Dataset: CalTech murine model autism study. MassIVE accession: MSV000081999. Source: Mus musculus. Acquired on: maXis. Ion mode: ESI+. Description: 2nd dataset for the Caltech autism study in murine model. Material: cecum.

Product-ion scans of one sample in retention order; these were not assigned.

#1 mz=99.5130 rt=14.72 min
high, above 50% of base peak: m/z 97.010
mid, 15-50%: m/z 87.005; 88.005; 96.009
low, below 15%: m/z 88.023; 89.006; 90.009; 93.005; 94.969; 98.011

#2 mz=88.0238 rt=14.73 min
high, above 50% of base peak: m/z 77.999

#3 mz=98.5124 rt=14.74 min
high, above 50% of base peak: m/z 87.005; 96.010
mid, 15-50%: m/z 97.009
low, below 15%: m/z 79.998; 86.004; 89.924; 90.949; 95.022

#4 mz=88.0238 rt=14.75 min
high, above 50% of base peak: m/z 86.008
mid, 15-50%: m/z 74.938; 78.000; 85.006

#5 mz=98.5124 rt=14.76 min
high, above 50% of base peak: m/z 87.005; 96.009
mid, 15-50%: m/z 97.010
low, below 15%: m/z 77.999; 79.000; 88.001; 88.024; 90.945; 92.951; 96.105

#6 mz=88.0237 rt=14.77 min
high, above 50% of base peak: m/z 86.007
mid, 15-50%: m/z 78.000; 82.996
low, below 15%: m/z 77.984

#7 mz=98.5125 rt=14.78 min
high, above 50% of base peak: m/z 87.004; 96.010
low, below 15%: m/z 77.999; 86.006; 90.947; 95.016; 97.012

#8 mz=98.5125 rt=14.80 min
high, above 50% of base peak: m/z 87.005; 96.010
low, below 15%: m/z 78.000; 88.006; 90.948; 95.013; 97.011

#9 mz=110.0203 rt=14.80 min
high, above 50% of base peak: m/z 87.005; 96.010
mid, 15-50%: m/z 99.014
low, below 15%: m/z 77.999; 95.013; 97.009; 98.014; 99.948; 105.015; 110.019

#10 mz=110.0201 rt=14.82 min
high, above 50% of base peak: m/z 87.005; 96.010
mid, 15-50%: m/z 99.014
low, below 15%: m/z 86.007; 95.011; 97.010; 98.015; 105.014; 108.017; 110.019

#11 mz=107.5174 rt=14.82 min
high, above 50% of base peak: m/z 86.007; 93.020; 95.011
mid, 15-50%: m/z 87.003; 95.033; 96.008; 105.013
low, below 15%: m/z 90.903

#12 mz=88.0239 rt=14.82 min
high, above 50% of base peak: m/z 77.002; 85.007; 86.008
mid, 15-50%: m/z 85.066

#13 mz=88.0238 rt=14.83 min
high, above 50% of base peak: m/z 86.007
mid, 15-50%: m/z 78.002; 82.002

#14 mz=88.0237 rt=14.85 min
high, above 50% of base peak: m/z 86.008
mid, 15-50%: m/z 77.999
low, below 15%: m/z 88.023

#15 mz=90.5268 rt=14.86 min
high, above 50% of base peak: m/z 87.005
mid, 15-50%: m/z 88.025
low, below 15%: m/z 77.999; 79.017; 88.111

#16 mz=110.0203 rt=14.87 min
high, above 50% of base peak: m/z 87.005; 96.010
mid, 15-50%: m/z 99.013; 110.021
low, below 15%: m/z 86.007; 90.949; 97.009; 98.013; 105.014; 108.020

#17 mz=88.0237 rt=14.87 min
high, above 50% of base peak: m/z 77.999
mid, 15-50%: m/z 88.024

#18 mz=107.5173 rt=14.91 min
high, above 50% of base peak: m/z 86.006; 93.021; 95.013
mid, 15-50%: m/z 76.992; 87.007; 92.995; 102.025; 104.019; 105.031
low, below 15%: m/z 88.953

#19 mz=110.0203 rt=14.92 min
high, above 50% of base peak: m/z 87.004; 96.010
mid, 15-50%: m/z 99.014
low, below 15%: m/z 77.999; 86.007; 97.009; 98.014; 105.015; 108.019; 110.020

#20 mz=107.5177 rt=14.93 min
high, above 50% of base peak: m/z 86.008; 96.010
mid, 15-50%: m/z 76.994; 82.998; 96.026; 105.031
low, below 15%: m/z 93.030

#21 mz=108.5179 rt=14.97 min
high, above 50% of base peak: m/z 87.005; 96.010
mid, 15-50%: m/z 86.008; 99.949
low, below 15%: m/z 77.999; 88.006; 90.948; 97.029; 97.954; 105.015

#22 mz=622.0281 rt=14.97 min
high, above 50% of base peak: m/z 622.030
mid, 15-50%: m/z 245.934
low, below 15%: m/z 243.943; 246.915; 250.910; 265.939; 288.934; 311.935; 353.963; 498.572

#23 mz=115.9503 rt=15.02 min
high, above 50% of base peak: m/z 90.948
mid, 15-50%: m/z 100.942; 108.958
low, below 15%: m/z 80.950; 98.064; 104.015; 113.957
